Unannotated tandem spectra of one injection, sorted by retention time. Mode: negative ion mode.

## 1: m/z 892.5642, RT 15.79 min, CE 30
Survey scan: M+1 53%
major, 20-100%: 279.2332 728.5620. minor, 0-20%: 160.7982 289.9980 327.9360 336.1132 729.5655.

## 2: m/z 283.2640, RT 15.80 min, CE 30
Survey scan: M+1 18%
major, 20-100%: 283.2642. minor, 0-20%: 83.0500.

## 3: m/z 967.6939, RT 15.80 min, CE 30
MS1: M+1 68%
major, 20-100%: 967.6950. minor, 0-20%: 107.5232 116.7941 120.2216 209.1467 284.4505.

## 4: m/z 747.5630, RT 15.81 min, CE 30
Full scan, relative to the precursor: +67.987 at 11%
major, 20-100%: 281.2490 282.2517 283.2560 284.2656 285.2708 747.5693. minor, 0-20%: 111.8517 140.0120 196.0384 270.2557 295.2631 296.2676 511.7394.

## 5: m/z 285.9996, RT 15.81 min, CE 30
major, 20-100%: 59.0138 110.8645 187.0756.

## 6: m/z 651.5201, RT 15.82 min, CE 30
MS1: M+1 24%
major, 20-100%: 75.8549 93.5638 155.6668 215.8721 306.9485 423.5581.

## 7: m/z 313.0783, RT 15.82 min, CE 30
major, 20-100%: 59.0138 91.0222. minor, 0-20%: 202.8139.

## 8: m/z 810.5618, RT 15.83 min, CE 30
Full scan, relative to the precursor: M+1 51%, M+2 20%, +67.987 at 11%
major, 20-100%: 279.2330 728.5598. minor, 0-20%: 280.2368 466.3293 729.5656.

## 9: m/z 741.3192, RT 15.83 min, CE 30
major, 20-100%: 281.2485 282.2518. minor, 0-20%: 295.2639 476.3145.

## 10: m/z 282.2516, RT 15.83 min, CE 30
major, 20-100%: 282.2520. minor, 0-20%: 84.8779 87.9874 101.9395 172.0893 179.1087 247.8984 280.0115.

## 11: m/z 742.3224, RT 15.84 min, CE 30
major, 20-100%: 281.2486 282.2514. minor, 0-20%: 267.2328 279.2339 281.2856 283.2551 295.2654 296.2690 476.3166 477.3214.

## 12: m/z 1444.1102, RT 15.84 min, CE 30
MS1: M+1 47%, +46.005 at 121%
major, 20-100%: 279.2341 281.2494 714.5466. minor, 0-20%: 267.2343 288.7123 380.4083 728.5652 955.7898 1023.8976 1073.5282.

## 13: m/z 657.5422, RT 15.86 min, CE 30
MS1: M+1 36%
major, 20-100%: 69.8375 87.7978 118.6958 126.2951 140.7944 148.2047 159.7971 387.1574.

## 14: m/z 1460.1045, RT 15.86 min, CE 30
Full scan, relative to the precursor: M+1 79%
major, 20-100%: 281.2485 714.5468. minor, 0-20%: 215.7970 224.9269 267.2329 281.2853 283.2658 284.2678 339.6918 744.5556.

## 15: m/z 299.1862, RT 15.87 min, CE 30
major, 20-100%: 59.0139 87.0087 217.0034 235.7656 299.1906.

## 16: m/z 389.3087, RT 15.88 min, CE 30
major, 20-100%: 59.0138.

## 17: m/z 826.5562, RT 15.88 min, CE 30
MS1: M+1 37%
major, 20-100%: 281.2484 283.2644 744.5538. minor, 0-20%: 196.0383 267.2332 281.2857 282.2526 295.2665.

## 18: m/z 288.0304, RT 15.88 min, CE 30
major, 20-100%: 59.0138. minor, 0-20%: 185.9633 203.9727 227.9726.

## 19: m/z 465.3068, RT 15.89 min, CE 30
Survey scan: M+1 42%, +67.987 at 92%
major, 20-100%: 59.0138 405.2878. minor, 0-20%: 122.9549 129.9259 155.0041 165.9262 347.7860.

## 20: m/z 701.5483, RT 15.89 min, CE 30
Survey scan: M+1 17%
major, 20-100%: 243.9731 253.2187 388.7980 463.5538 464.7229 587.2701.

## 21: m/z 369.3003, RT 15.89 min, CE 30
major, 20-100%: 59.0139 99.0085 297.1755.

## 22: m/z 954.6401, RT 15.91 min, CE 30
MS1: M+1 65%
major, 20-100%: 141.0168. minor, 0-20%: 295.2645.

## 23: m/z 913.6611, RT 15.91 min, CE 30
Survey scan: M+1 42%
major, 20-100%: 141.0168 757.6216. minor, 0-20%: 758.6347.

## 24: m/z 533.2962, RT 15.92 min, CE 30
major, 20-100%: 59.0140 97.0665 146.9886 203.1799 248.1391 302.3214 524.3040.

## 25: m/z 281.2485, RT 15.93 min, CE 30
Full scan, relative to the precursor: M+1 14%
major, 20-100%: 281.2485. minor, 0-20%: 59.2287 59.3884 60.2957 91.7431 105.3199 126.1453 268.3727.

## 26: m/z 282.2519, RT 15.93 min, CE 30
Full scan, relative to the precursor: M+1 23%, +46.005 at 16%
major, 20-100%: 282.2523. minor, 0-20%: 62.9537 83.0506 104.0634 172.0423 174.8984 234.2808 274.1044.

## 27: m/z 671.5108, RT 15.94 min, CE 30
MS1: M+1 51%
major, 20-100%: 73.3755 109.6035 328.2934.

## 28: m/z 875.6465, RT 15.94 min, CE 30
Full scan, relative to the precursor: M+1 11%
major, 20-100%: 295.2643 296.2676 297.2711 801.6145. minor, 0-20%: 164.8846 249.9814 298.2722 502.8108 800.6016 838.6868.

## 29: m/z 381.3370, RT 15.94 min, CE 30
major, 20-100%: 51.0265 75.9102 149.9813 381.3355.

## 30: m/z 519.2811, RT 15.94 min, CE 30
major, 20-100%: 59.0140 96.0004 112.9850 113.0606 159.9138 177.8390.

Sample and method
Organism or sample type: Caenorhabditis elegans
Acquired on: Thermo Orbitrap ID-X Tribrid
Run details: method: negative mode lipidomics, C18; genotype: osm-8(dr170) mutant; material: whole worms (day 1 adults); time: day 1 adult; medium: NGM plates with OP50, 51 mM NaCl; sample source: C.Elegans tissue
Title: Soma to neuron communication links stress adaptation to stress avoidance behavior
